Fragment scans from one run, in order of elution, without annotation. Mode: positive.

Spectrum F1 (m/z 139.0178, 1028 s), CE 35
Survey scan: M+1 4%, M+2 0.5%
56.9656 100.0 | 68.0182 6.3 | 97.9919 13.7 | 100.9935 6.8 | 134.0125 7.5 | 134.0350 6.6

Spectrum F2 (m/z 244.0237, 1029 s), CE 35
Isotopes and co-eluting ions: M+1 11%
82.0190 14.2 | 100.0247 35.9 | 128.9537 61.6 | 179.9811 42.0 | 193.0630 15.4 | 197.9920 100.0 | 202.9974 20.7 | 220.8984 19.5 | 221.0080 26.4 | 226.1080 17.2 | 226.1804 45.8 | 238.9084 21.4 | 238.9725 19.2

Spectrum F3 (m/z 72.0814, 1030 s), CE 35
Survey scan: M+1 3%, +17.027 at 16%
55.0551 25.0 | 57.0581 8.3 | 72.0815 100.0

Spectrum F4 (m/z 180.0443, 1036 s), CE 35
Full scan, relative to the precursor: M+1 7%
56.9656 59.4 | 97.9918 19.8 | 116.0022 61.6 | 120.0813 4.1 | 134.0125 100.0 | 139.0180 5.8 | 152.0230 26.9 | 156.9806 4.3 | 156.9871 9.4 | 157.0286 14.1 | 174.9846 37.4

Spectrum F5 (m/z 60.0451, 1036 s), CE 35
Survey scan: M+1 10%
60.0452 100.0 | 60.0582 15.2 | 60.0645 43.2

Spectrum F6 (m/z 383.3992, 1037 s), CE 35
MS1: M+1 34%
83.9515 9.4 | 99.9222 10.9 | 107.8943 11.0 | 128.9539 14.4 | 150.9580 10.4 | 186.0140 12.5 | 215.0579 25.1 | 215.0706 100.0 | 271.7051 13.0 | 272.3110 12.9 | 293.7727 12.4 | 316.8753 15.5 | 355.1192 12.0 | 377.4063 13.1

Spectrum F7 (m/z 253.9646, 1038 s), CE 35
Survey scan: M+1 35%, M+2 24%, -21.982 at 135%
70.0694 10.4 | 73.0924 8.3 | 128.9536 42.7 | 138.8408 8.8 | 145.1113 8.7 | 194.8640 7.8 | 203.8555 8.9 | 212.9384 98.1 | 230.9497 100.0 | 248.9532 34.5 | 253.9652 10.0

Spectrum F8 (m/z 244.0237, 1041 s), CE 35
90.1063 18.7 | 100.0249 33.1 | 111.0473 19.1 | 124.1138 19.9 | 128.9538 94.4 | 179.9815 53.9 | 180.1747 30.8 | 197.9922 100.0 | 198.0010 21.5 | 202.9221 24.7 | 214.1412 20.5 | 221.0085 33.6 | 226.1080 21.8 | 226.1795 42.4

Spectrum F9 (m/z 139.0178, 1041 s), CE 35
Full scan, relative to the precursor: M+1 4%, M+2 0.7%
56.9656 100.0 | 59.9073 6.2 | 97.9918 10.2 | 116.0019 10.3 | 134.0125 10.5

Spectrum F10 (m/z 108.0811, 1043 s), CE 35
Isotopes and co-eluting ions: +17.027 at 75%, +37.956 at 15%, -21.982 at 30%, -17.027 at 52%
53.0236 2.1 | 58.9281 1.7 | 69.9545 1.7 | 81.0454 2.3 | 85.9648 1.7 | 108.0811 100.0

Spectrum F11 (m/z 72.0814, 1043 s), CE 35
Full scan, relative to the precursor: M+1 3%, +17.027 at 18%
55.0550 22.0 | 56.0502 0.9 | 57.0581 8.0 | 72.0815 100.0

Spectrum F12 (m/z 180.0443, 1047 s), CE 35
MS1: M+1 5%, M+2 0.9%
56.9656 46.8 | 97.9918 15.8 | 116.0022 50.8 | 134.0126 100.0 | 139.0180 5.1 | 152.0231 25.4 | 156.9871 14.0 | 157.0285 11.8 | 174.9849 59.7

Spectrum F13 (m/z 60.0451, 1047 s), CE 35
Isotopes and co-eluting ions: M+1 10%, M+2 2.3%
60.0452 100.0 | 60.0582 12.7 | 60.0645 38.5

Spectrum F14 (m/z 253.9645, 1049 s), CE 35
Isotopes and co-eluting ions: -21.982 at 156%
70.0928 9.4 | 128.9538 45.6 | 176.9910 9.9 | 212.9385 80.2 | 215.1368 45.5 | 215.1501 51.2 | 230.9498 100.0 | 248.9530 37.8 | 253.9650 13.5

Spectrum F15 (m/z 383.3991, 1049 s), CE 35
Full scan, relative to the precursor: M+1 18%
56.0299 7.0 | 87.0383 8.3 | 179.0273 7.1 | 214.1265 100.0 | 214.1392 17.8

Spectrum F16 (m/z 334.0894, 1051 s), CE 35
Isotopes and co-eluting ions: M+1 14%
128.9537 28.2 | 135.1095 4.1 | 222.9115 5.3 | 226.9286 4.7 | 266.7280 4.1 | 277.1109 4.9 | 286.0420 14.9 | 288.0575 100.0 | 292.9045 6.0 | 304.0524 6.2 | 305.0511 4.1 | 306.0681 75.5 | 310.9162 31.1 | 311.0735 14.3 | 329.0844 9.3

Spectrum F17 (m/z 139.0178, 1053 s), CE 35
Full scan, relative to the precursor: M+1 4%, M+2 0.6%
56.9656 100.0 | 64.9501 6.5 | 97.9918 12.6 | 102.8587 6.6 | 116.0022 19.9 | 134.0125 9.9

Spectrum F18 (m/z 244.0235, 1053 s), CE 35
65.0581 11.5 | 70.0599 13.5 | 83.8748 11.4 | 100.0249 22.4 | 118.0350 23.0 | 128.9537 100.0 | 142.8861 11.8 | 144.9276 21.6 | 166.1396 12.0 | 179.9817 21.4 | 184.1959 10.8 | 193.0555 12.2 | 197.9917 93.7 | 198.1128 13.8 | 216.1384 12.6 | 220.8981 16.1 | 221.0077 19.1 | 226.1806 38.3

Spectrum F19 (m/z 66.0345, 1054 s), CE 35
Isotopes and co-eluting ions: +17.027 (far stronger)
50.0247 3.2 | 51.8103 2.9 | 53.1845 3.3 | 66.0346 100.0

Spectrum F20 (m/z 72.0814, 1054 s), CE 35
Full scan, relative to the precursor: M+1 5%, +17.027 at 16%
55.0550 23.6 | 57.0581 7.5 | 72.0815 100.0

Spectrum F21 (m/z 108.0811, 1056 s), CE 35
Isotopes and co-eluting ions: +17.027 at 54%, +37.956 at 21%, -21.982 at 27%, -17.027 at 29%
62.0828 2.0 | 65.8918 2.2 | 81.0452 3.1 | 108.0811 100.0

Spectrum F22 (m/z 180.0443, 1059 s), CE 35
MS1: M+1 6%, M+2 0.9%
56.9656 69.3 | 97.9918 27.2 | 116.0022 59.5 | 134.0126 100.0 | 139.0179 6.4 | 152.0231 24.2 | 156.9869 10.1 | 157.0281 12.2 | 174.9849 30.6

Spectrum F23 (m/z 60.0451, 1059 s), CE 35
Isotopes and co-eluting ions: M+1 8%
60.0452 100.0 | 60.0645 34.3

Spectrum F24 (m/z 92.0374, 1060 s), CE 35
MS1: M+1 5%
52.0190 100.0 | 65.0267 17.5 | 73.0415 13.9 | 73.0793 15.0 | 74.0608 21.4

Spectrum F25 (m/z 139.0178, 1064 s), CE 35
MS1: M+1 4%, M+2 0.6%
56.9656 100.0 | 62.9578 7.3 | 64.0473 6.2 | 66.9291 6.5 | 70.8909 7.2 | 73.9808 7.0 | 97.9920 13.8 | 116.0022 13.1 | 126.0300 7.3 | 133.8546 7.1 | 134.0126 15.0

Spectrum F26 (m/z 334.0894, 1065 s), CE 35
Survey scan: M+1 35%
77.8991 4.8 | 128.9536 22.9 | 163.1244 4.0 | 270.0464 8.2 | 286.0418 14.2 | 288.0574 100.0 | 301.9793 5.6 | 304.0521 5.5 | 306.0681 80.9 | 310.9158 35.6 | 311.0741 11.7 | 329.0837 10.0

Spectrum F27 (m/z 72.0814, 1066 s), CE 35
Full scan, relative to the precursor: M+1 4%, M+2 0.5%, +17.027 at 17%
55.0550 22.7 | 57.0581 9.1 | 72.0815 100.0

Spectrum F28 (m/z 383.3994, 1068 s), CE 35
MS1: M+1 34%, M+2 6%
59.9975 16.3 | 63.9973 19.0 | 117.0238 16.7 | 122.1064 18.1 | 147.8811 18.9 | 164.1340 22.4 | 193.1337 31.0 | 203.8727 19.1 | 217.1429 100.0 | 217.1556 33.5 | 301.9774 26.0 | 375.2501 18.3

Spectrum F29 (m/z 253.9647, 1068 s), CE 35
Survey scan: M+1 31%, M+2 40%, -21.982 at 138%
73.0649 7.4 | 80.0618 8.2 | 94.0509 8.5 | 120.0380 7.8 | 128.9536 43.5 | 133.0812 7.7 | 212.9384 87.7 | 230.9497 100.0 | 237.1487 8.5 | 248.9531 26.1 | 253.9644 16.3

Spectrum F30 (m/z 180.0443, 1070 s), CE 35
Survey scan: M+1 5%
56.9656 56.8 | 97.9917 26.9 | 116.0022 67.8 | 134.0125 100.0 | 139.0178 6.5 | 152.0229 23.9 | 156.9870 9.4 | 157.0285 13.8 | 174.9848 25.1

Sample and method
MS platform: Q Exactive
Method: HILIC positive mode DDA
Run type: blank
Data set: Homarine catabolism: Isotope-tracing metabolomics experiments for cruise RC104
